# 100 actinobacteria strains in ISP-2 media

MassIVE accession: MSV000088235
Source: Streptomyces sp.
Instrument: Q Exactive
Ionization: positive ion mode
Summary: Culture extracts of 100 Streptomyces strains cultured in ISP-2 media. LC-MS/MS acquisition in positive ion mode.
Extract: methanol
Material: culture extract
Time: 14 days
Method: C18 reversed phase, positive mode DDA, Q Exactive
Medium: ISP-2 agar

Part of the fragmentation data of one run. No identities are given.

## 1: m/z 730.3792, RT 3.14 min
big peaks (> 30 %)	560.273
mid-size peaks (10–30 %)	227.103; 324.156; 463.220; 561.276
small peaks (≤ 10 %)	155.082; 195.113; 199.108; 212.140; 237.123; 268.166; 374.172; 381.177; 443.230; 471.226; 494.262; 528.247; 641.333

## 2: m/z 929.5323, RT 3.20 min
big peaks (> 30 %)	226.119; 345.178
mid-size peaks (10–30 %)	327.167; 341.183; 436.257; 454.267; 458.262; 549.341; 567.352
small peaks (≤ 10 %)	198.124; 215.139; 230.114; 240.135; 248.124; 258.146; 323.172; 328.151; 346.181; 353.219; 359.193; 371.230; 426.270; 444.282; 472.278; 522.329; 539.356; 557.367; 585.362

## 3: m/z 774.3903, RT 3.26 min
big peaks (> 30 %)	187.108; 215.103; 344.146
mid-size peaks (10–30 %)	187.072; 243.135; 300.156
small peaks (≤ 10 %)	102.055; 171.113; 197.129; 215.139; 225.124; 229.119; 261.145; 302.099; 316.151; 318.167; 326.136; 345.150; 397.173; 401.168; 411.189; 415.183; 427.220; 431.251; 457.230; 514.253; 530.210

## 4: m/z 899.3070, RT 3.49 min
big peaks (> 30 %)	136.076; 159.092; 202.087; 219.113; 231.062; 259.130; 288.083; 382.177; 403.110
mid-size peaks (10–30 %)	162.077; 173.056; 185.056; 203.067; 227.103; 251.103; 279.098; 349.104; 385.099; 394.126; 464.106; 500.127; 518.136; 521.153; 636.179
small peaks (≤ 10 %)	160.076; 270.072; 482.116; 485.224

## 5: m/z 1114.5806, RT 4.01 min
big peaks (> 30 %)	324.156; 712.367; 813.380; 944.474
mid-size peaks (10–30 %)	195.113; 212.140; 341.183; 374.172; 381.178; 443.230; 471.225; 494.262; 528.245; 542.262; 599.284; 641.331; 670.358; 694.358; 698.355; 769.389; 847.419; 850.447; 868.458; 945.478; 1114.572
small peaks (≤ 10 %)	601.302; 755.371; 840.461

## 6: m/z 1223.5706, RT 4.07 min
big peaks (> 30 %)	795.328; 1223.570
mid-size peaks (10–30 %)	512.210
small peaks (≤ 10 %)	135.952; 284.125; 316.166; 397.184; 415.193; 440.225; 510.622; 694.722; 698.315; 723.347; 796.332; 810.719; 863.481; 908.410

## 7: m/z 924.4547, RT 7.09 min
big peaks (> 30 %)	341.306
mid-size peaks (10–30 %)	162.076; 342.309
small peaks (≤ 10 %)	155.011; 335.074; 421.271; 565.315

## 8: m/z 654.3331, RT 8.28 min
big peaks (> 30 %)	581.244; 637.307
mid-size peaks (10–30 %)	525.181; 582.247
small peaks (≤ 10 %)	526.184; 638.310

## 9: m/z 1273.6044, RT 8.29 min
big peaks (> 30 %)	581.244
mid-size peaks (10–30 %)	525.181; 637.307
small peaks (≤ 10 %)	582.248; 638.310

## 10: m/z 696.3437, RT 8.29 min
big peaks (> 30 %)	525.181; 581.244
mid-size peaks (10–30 %)	582.248; 637.307
small peaks (≤ 10 %)	393.087; 526.185; 638.310

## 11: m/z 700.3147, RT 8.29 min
big peaks (> 30 %)	659.289
mid-size peaks (10–30 %)	660.292; 700.315

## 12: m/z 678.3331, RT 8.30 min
big peaks (> 30 %)	525.181; 581.244
mid-size peaks (10–30 %)	582.247; 637.307
small peaks (≤ 10 %)	393.087; 469.119; 526.184; 638.310

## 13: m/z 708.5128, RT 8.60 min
big peaks (> 30 %)	495.267; 551.330; 607.393
mid-size peaks (10–30 %)	552.333; 567.500; 608.397; 663.456
small peaks (≤ 10 %)	123.081; 439.204; 496.270; 568.504; 664.458

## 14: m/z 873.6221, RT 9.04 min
big peaks (> 30 %)	441.298; 455.314
mid-size peaks (10–30 %)	442.301; 456.318
small peaks (≤ 10 %)	496.342

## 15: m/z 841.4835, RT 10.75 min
big peaks (> 30 %)	286.991; 841.483
mid-size peaks (10–30 %)	226.952
small peaks (≤ 10 %)	287.994; 305.001; 423.187
